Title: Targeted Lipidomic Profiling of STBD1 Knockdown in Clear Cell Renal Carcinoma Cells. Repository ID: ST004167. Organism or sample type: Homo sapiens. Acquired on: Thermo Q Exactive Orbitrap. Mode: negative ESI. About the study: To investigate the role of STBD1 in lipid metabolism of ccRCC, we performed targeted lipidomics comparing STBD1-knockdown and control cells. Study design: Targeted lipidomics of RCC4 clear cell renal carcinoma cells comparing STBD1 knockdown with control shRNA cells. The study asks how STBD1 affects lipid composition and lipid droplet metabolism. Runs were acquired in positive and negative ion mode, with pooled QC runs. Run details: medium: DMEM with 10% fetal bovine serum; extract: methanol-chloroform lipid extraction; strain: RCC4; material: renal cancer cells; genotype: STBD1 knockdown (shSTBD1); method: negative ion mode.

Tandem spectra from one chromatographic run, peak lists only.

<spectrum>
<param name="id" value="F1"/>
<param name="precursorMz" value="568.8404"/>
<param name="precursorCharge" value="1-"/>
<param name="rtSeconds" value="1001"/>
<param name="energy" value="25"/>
<mass>81.1002 91.1003 92.9260 102.9553 122.9976 155.8667 228.9014 311.1913 352.3816 451.0977 523.1958</mass>
<y>65 53 100 64 58 55 68 62 60 74 64</y>
</spectrum>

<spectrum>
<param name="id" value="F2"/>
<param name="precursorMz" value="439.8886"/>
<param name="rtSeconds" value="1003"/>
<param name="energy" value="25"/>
<mass>95.0772 197.2299 235.9261 284.1123 315.1630 437.8270</mass>
<y>39 55 100 44 43 42</y>
</spectrum>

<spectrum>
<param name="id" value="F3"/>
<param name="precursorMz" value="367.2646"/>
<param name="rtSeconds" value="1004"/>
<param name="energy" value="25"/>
<mass>94.9229 102.9553 131.8602 187.9414 272.7207 347.3901 367.2635</mass>
<y>38 11 10 11 10 10 100</y>
</spectrum>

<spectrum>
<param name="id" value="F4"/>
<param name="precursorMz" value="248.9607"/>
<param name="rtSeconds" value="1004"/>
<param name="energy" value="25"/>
<mass>112.9843</mass>
<y>100</y>
</spectrum>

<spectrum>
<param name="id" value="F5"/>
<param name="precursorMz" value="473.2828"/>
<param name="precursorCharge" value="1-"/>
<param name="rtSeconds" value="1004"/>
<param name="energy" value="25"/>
<mass>104.0067 118.9651 166.8444 310.1114 473.2819</mass>
<y>5 6 5 8 100</y>
</spectrum>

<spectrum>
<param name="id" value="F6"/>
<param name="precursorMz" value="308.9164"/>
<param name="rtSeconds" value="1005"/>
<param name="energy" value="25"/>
<mass>104.9525 112.9840 172.9402 229.9186 283.1562</mass>
<y>100 24 7 8 7</y>
</spectrum>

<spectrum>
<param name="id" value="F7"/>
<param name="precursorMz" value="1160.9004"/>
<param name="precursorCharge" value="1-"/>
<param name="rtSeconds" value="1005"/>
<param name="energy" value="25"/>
<mass>283.2429 302.0349 327.2325 366.2896</mass>
<y>54 28 100 29</y>
</spectrum>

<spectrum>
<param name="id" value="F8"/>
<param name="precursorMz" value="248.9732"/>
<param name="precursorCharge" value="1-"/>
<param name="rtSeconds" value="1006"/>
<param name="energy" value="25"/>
<mass>112.9843 248.9731</mass>
<y>4 100</y>
</spectrum>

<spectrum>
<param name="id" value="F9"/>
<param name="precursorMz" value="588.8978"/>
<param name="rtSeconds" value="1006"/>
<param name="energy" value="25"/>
<mass>112.9840 143.1483 248.9600 338.3364 340.4174</mass>
<y>100 28 60 28 31</y>
</spectrum>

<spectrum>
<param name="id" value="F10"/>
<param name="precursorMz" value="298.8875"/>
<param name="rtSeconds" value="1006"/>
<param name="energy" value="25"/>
<mass>86.9098 94.9238 102.9554 104.9521 256.1601</mass>
<y>9 100 25 22 12</y>
</spectrum>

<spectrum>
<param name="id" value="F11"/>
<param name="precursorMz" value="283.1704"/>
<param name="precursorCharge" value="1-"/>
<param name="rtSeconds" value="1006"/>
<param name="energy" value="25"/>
<mass>163.1126</mass>
<y>100</y>
</spectrum>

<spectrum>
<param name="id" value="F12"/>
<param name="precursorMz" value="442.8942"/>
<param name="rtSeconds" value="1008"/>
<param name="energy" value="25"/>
<mass>102.9555 112.9839 238.9322 272.7762</mass>
<y>100 31 31 15</y>
</spectrum>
